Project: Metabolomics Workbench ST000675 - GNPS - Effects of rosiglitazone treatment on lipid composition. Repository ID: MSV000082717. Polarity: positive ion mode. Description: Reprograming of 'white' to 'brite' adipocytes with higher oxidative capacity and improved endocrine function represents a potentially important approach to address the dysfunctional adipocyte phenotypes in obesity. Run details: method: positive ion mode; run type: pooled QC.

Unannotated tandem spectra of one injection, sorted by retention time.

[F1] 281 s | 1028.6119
strong (>30%): 621.309 638.333
medium (5-30%): 565.248 1028.621
weak (<5%): 271.206 335.179 453.133 509.166 509.190

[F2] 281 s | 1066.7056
strong (>30%): 429.372 1049.680 1066.702
medium (5-30%): 165.091
weak (<5%): 179.107 205.123 445.396 446.399 621.313 638.336 1063.264

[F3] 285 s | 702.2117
strong (>30%): 355.071 371.102 429.088 445.120 702.214
medium (5-30%): 223.065 267.001 281.052 297.081 341.017 667.174
weak (<5%): 73.051 147.065 149.045 207.032 315.093 324.984 463.132 503.109 519.139 651.155 685.187

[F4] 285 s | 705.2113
strong (>30%): 705.214
medium (5-30%): 223.070 282.053 341.025 342.017 343.020 355.073 356.069 357.069 358.070 371.108 372.101 373.098 374.098 429.089 430.099 431.095 432.083 446.117 447.119 448.126 670.170

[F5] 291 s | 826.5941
strong (>30%): 808.580 826.590
medium (5-30%): 184.074
weak (<5%): 124.998 185.075 391.287 419.302 436.348 741.559 766.337 808.740

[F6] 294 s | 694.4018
strong (>30%): 579.537 694.401
medium (5-30%): 74.098
weak (<5%): 253.254 599.026 621.308 626.403 632.267 634.160 634.241

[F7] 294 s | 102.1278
strong (>30%): 60.048 102.130
medium (5-30%): 58.069 60.085 74.099
weak (<5%): 53.007 57.074 61.068 72.085 84.085

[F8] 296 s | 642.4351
strong (>30%): 625.408 642.427
medium (5-30%): 105.071 625.320
weak (<5%): 625.362

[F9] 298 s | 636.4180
strong (>30%): 619.295
medium (5-30%): 225.035 257.186 541.077 563.224 636.415
weak (<5%): 88.113 135.071 197.081 253.195 269.200 281.100 281.128 281.149 283.110 321.032 453.135 541.051 563.238 574.192 580.271 618.172

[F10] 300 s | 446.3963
strong (>30%): 165.091 428.385
medium (5-30%): 139.075 140.080 429.359 429.376
weak (<5%): 218.127 290.291

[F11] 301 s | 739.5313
strong (>30%): 556.467 616.413 638.449 697.529
medium (5-30%): 88.114 514.421 514.453 514.473 680.452 697.505 698.511 698.548 719.508

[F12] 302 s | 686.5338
strong (>30%): 184.075 514.472 638.449 675.545 686.524
weak (<5%): 124.996 638.483

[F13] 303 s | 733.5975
strong (>30%): 184.072 675.543
medium (5-30%): 733.598
weak (<5%): 282.276 657.530

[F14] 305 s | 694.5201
strong (>30%): 579.536 694.520
medium (5-30%): 74.098 407.258 597.247 654.406
weak (<5%): 95.082 253.262 280.257 492.477 621.300 636.434 664.993

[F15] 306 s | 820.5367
strong (>30%): 820.548
medium (5-30%): 637.481 761.475
weak (<5%): 184.070 617.182 690.380 691.406 700.495 760.511 817.930

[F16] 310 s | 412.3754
strong (>30%): 412.380
medium (5-30%): 95.086 156.139 297.285 395.285
weak (<5%): 100.113

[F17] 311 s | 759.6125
strong (>30%): 701.559
medium (5-30%): 184.074 759.615

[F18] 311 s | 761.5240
strong (>30%): 703.567
medium (5-30%): 184.073 185.075 219.173 664.463 702.562 731.521
weak (<5%): 125.004 185.083 186.080 503.279 540.489 602.515 632.354 650.414 680.413 688.389 701.555 701.988 723.510 723.538 723.569

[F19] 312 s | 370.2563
strong (>30%): 118.921 162.954 222.018 262.247
medium (5-30%): 136.936

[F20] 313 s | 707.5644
strong (>30%): 707.568
medium (5-30%): 524.500 648.491
weak (<5%): 494.489 500.481 518.486

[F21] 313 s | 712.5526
strong (>30%): 184.074 664.472 701.561
medium (5-30%): 540.457 540.480
weak (<5%): 500.487 518.486 702.529

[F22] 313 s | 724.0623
strong (>30%): 540.477 664.468
medium (5-30%): 541.482 665.471
weak (<5%): 500.488 721.234

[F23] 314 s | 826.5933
strong (>30%): 808.587 826.590
medium (5-30%): 184.075 549.490 806.523
weak (<5%): 436.330 723.533 743.523 767.471

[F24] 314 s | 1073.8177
strong (>30%): 723.539 1073.824
medium (5-30%): 540.472 664.468 664.492 724.545
weak (<5%): 664.428 723.014 723.496

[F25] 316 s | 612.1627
strong (>30%): 281.051 297.083 355.071 612.165
medium (5-30%): 207.033 223.064 266.999 299.063 371.103 373.080 595.138
weak (<5%): 190.999 225.041 265.021 505.100

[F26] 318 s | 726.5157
strong (>30%): 726.510
medium (5-30%): 543.445 667.429
weak (<5%): 74.098 184.073 521.460 541.479 543.424 543.499 667.496

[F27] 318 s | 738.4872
strong (>30%): 738.492
medium (5-30%): 88.113
weak (<5%): 118.118

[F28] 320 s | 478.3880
strong (>30%): 88.115 478.381
medium (5-30%): 88.079 355.072 371.096 418.168 433.372

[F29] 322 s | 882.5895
strong (>30%): 882.581
medium (5-30%): 824.588
weak (<5%): 184.078 230.175 283.017 284.018 436.342 528.483 617.471 622.476 622.503 653.468 711.535 780.551 797.549 797.566 800.516 806.582 822.527 822.558 824.566 851.499

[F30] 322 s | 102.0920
strong (>30%): 60.048 102.094
medium (5-30%): 58.069 60.085 74.099
weak (<5%): 57.075 61.068 72.082

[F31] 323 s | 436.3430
strong (>30%): 149.024 391.285 436.347
medium (5-30%): 167.037 279.163 391.311
weak (<5%): 57.072 419.315

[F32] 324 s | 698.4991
strong (>30%): 698.502
medium (5-30%): 119.081 638.147 653.430
weak (<5%): 519.362 616.459 653.464

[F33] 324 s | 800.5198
strong (>30%): 184.074 800.515
medium (5-30%): 617.475 741.444 741.482 742.528
weak (<5%): 185.068 186.077 617.452

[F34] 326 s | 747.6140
strong (>30%): 184.074 689.560 747.603
weak (<5%): 301.061 491.359 711.555 729.557 730.539

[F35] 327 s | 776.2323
strong (>30%): 355.069 371.101 776.232
medium (5-30%): 223.064 267.000 281.051 297.084 341.019 429.090 445.120 503.109 519.137 741.192
weak (<5%): 147.065 207.032 221.084 326.967 389.110 415.037 593.455 717.444 725.174

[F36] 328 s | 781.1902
strong (>30%): 781.187
medium (5-30%): 184.074
weak (<5%): 281.049 283.041 300.084 345.011 355.065 357.069 358.066 359.062 360.067 373.098 374.106 375.099 429.085 431.089 432.079 434.089 448.121 505.098 508.109 746.192

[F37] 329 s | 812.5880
strong (>30%): 754.539 812.589
medium (5-30%): 184.074 752.523
weak (<5%): 571.458 629.395 693.451 794.600

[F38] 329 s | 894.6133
strong (>30%): 894.604
medium (5-30%): 184.073 796.535
weak (<5%): 693.536 711.543 752.515 752.545 753.524 790.494 802.533 826.522 835.554

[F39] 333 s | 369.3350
strong (>30%): 369.335
medium (5-30%): 85.100 95.093
weak (<5%): 102.091

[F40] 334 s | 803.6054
strong (>30%): 219.175 220.178 786.531
medium (5-30%): 221.181 620.470
weak (<5%): 203.143 204.146 730.471 744.466 785.527

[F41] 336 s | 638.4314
strong (>30%): 621.310
medium (5-30%): 279.118 335.174 453.121 509.189 565.245 638.436
weak (<5%): 88.115 215.148 223.052 271.208 397.063

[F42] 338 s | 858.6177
strong (>30%): 858.610
medium (5-30%): 184.072 544.338 756.550 757.541 757.576 800.579
weak (<5%): 74.098 74.104 185.069 219.169 262.054 756.588 759.560 766.552 798.465

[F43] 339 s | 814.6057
strong (>30%): 756.552
medium (5-30%): 184.073 631.472 755.461 814.601
weak (<5%): 625.525

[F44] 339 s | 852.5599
strong (>30%): 852.551
medium (5-30%): 669.493 793.475
weak (<5%): 69.048 146.975 184.078 647.483 794.546 794.571 834.592 834.612

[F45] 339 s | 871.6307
strong (>30%): 871.627
medium (5-30%): 88.114 184.069 756.545
weak (<5%): 88.074 786.557 811.454

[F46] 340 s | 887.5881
strong (>30%): 802.535 887.599
medium (5-30%): 619.477 743.435 743.468 756.534 756.560 843.510
weak (<5%): 103.091

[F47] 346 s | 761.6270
strong (>30%): 703.571
medium (5-30%): 184.073 761.622
weak (<5%): 685.567

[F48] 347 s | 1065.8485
strong (>30%): 703.575 725.549 1065.847
medium (5-30%): 184.075 666.465 725.594
weak (<5%): 666.502 703.531

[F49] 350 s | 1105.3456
strong (>30%): 184.072 666.485 703.556 725.555 804.562 1105.336
medium (5-30%): 666.472 685.562 703.583 725.584 728.562 782.568 806.537
weak (<5%): 779.529

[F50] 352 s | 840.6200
strong (>30%): 782.569
medium (5-30%): 184.074 840.618

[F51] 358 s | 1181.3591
strong (>30%): 692.506 727.586 729.573 751.582 805.556 828.554 829.565
medium (5-30%): 645.457 645.487 669.496 693.495 727.544 728.569 751.565 752.565 752.594 753.578 754.516 769.470 804.553 828.534 830.570

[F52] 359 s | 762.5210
strong (>30%): 577.519 762.519
medium (5-30%): 184.069 577.528 621.479 621.505 703.438 719.454
weak (<5%): 577.507 703.462

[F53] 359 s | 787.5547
strong (>30%): 787.550
medium (5-30%): 184.077
weak (<5%): 185.077 604.485 727.561 728.473 729.567 729.592 729.620

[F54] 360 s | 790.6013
strong (>30%): 732.556
medium (5-30%): 184.073 369.352 404.392 649.521

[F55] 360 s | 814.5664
strong (>30%): 806.561 814.569
medium (5-30%): 184.073 673.525 756.533
weak (<5%): 673.490 755.503 756.559

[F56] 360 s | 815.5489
strong (>30%): 806.568 807.574
medium (5-30%): 184.073
weak (<5%): 185.084 803.997 808.583

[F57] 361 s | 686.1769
strong (>30%): 281.052 355.071 371.102 686.183
medium (5-30%): 207.029 223.064 267.000 297.085 341.016 373.078 429.088 669.160
weak (<5%): 73.048 191.009 265.023 268.979 325.001 353.938 369.926 447.107

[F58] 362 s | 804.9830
strong (>30%): 184.072 621.465 621.504 745.456 783.573 785.589
medium (5-30%): 146.979 599.506 599.526 621.486 745.493 780.544 782.580
weak (<5%): 801.996

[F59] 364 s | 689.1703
strong (>30%): 689.179
medium (5-30%): 210.026 223.063 267.002 281.048 282.048 283.047 284.054 297.085 343.018 355.074 356.071 357.066 358.067 371.101 372.102 373.099 374.098 429.085 431.091 432.083
weak (<5%): 430.085

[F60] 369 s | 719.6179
strong (>30%): 184.074 185.077
medium (5-30%): 186.077
weak (<5%): 86.097 125.003 166.063 539.526 701.581 701.594 717.282
